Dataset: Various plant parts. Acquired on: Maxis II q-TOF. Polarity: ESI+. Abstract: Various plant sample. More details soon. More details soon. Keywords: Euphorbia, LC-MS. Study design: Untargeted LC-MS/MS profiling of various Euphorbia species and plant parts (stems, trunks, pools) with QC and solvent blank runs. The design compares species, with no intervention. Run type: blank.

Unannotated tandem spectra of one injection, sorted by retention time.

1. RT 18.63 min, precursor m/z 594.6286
x:538.5303 int:8
x:537.5780 int:24
x:537.5400 int:9
x:536.5726 int:100
x:327.3352 int:20
x:310.3105 int:11
x:211.0696 int:12
x:177.1140 int:8
x:109.0988 int:10
x:89.0620 int:8

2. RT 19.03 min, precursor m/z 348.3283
x:332.3020 int:16
x:331.2800 int:23
x:315.2787 int:19
x:313.2724 int:50
x:290.1568 int:48
x:248.1558 int:14
x:240.2463 int:17
x:239.2350 int:100
x:230.1376 int:17
x:86.9946 int:14

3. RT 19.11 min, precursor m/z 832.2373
x:832.2393 int:50
x:503.1061 int:19
x:429.0877 int:19
x:357.0662 int:14
x:356.0701 int:31
x:355.0693 int:100
x:299.0613 int:37
x:281.0530 int:11
x:239.0948 int:28
x:221.0846 int:10

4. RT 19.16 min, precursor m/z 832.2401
x:832.2402 int:55
x:503.1069 int:16
x:429.0880 int:19
x:357.0670 int:18
x:356.0697 int:33
x:355.0696 int:100
x:299.0616 int:30
x:281.0509 int:12
x:239.0937 int:24
x:221.0836 int:12

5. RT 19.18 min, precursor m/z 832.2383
x:832.2410 int:51
x:503.1056 int:17
x:429.0881 int:18
x:357.0674 int:16
x:356.0698 int:30
x:355.0694 int:100
x:299.0610 int:32
x:281.0510 int:10
x:239.0943 int:26
x:221.0842 int:12

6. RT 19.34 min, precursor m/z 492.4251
x:490.4177 int:6
x:477.4020 int:10
x:476.4002 int:50
x:475.3994 int:100
x:474.4211 int:3
x:458.3889 int:4
x:457.3889 int:10
x:239.1116 int:4
x:223.1175 int:5
x:171.0110 int:3

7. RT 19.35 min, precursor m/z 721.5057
x:721.5065 int:100
x:663.4566 int:16
x:425.3757 int:11
x:409.3821 int:9
x:407.3637 int:10
x:347.9579 int:13
x:346.9971 int:6
x:345.9646 int:5
x:345.0022 int:9
x:191.1815 int:7

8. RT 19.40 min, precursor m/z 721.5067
x:721.5047 int:100
x:663.4521 int:9
x:426.3809 int:8
x:425.3748 int:19
x:409.3801 int:19
x:407.3649 int:9
x:349.9567 int:14
x:347.9605 int:24
x:345.9645 int:10
x:345.0037 int:11

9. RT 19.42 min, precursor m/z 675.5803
x:659.6069 int:26
x:658.6082 int:56
x:657.6003 int:100
x:640.5918 int:9
x:639.5859 int:11
x:409.3841 int:13
x:219.2096 int:5
x:205.1979 int:7
x:191.1787 int:11
x:169.0332 int:7

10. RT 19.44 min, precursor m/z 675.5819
x:659.5953 int:19
x:658.5997 int:63
x:657.6030 int:100
x:639.5875 int:12
x:409.3786 int:26
x:209.1559 int:7
x:205.1954 int:7
x:163.1506 int:9
x:153.0388 int:7
x:149.1328 int:8

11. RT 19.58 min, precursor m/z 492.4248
x:490.4142 int:3
x:477.3956 int:15
x:476.3999 int:41
x:475.3988 int:100
x:474.4095 int:4
x:457.3880 int:8
x:223.1154 int:3
x:171.0118 int:2

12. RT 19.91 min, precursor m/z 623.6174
x:623.6158 int:35
x:622.0256 int:100
x:577.3910 int:20
x:566.5778 int:40
x:565.5624 int:92
x:537.5220 int:23
x:327.3330 int:33
x:265.1643 int:18
x:175.1491 int:17
x:88.0789 int:17

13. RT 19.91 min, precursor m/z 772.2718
x:370.1227 int:21
x:369.1206 int:67
x:299.0608 int:19
x:296.1035 int:25
x:295.1032 int:76
x:240.0958 int:22
x:239.0943 int:100
x:225.0420 int:18
x:221.0841 int:42
x:167.0540 int:13
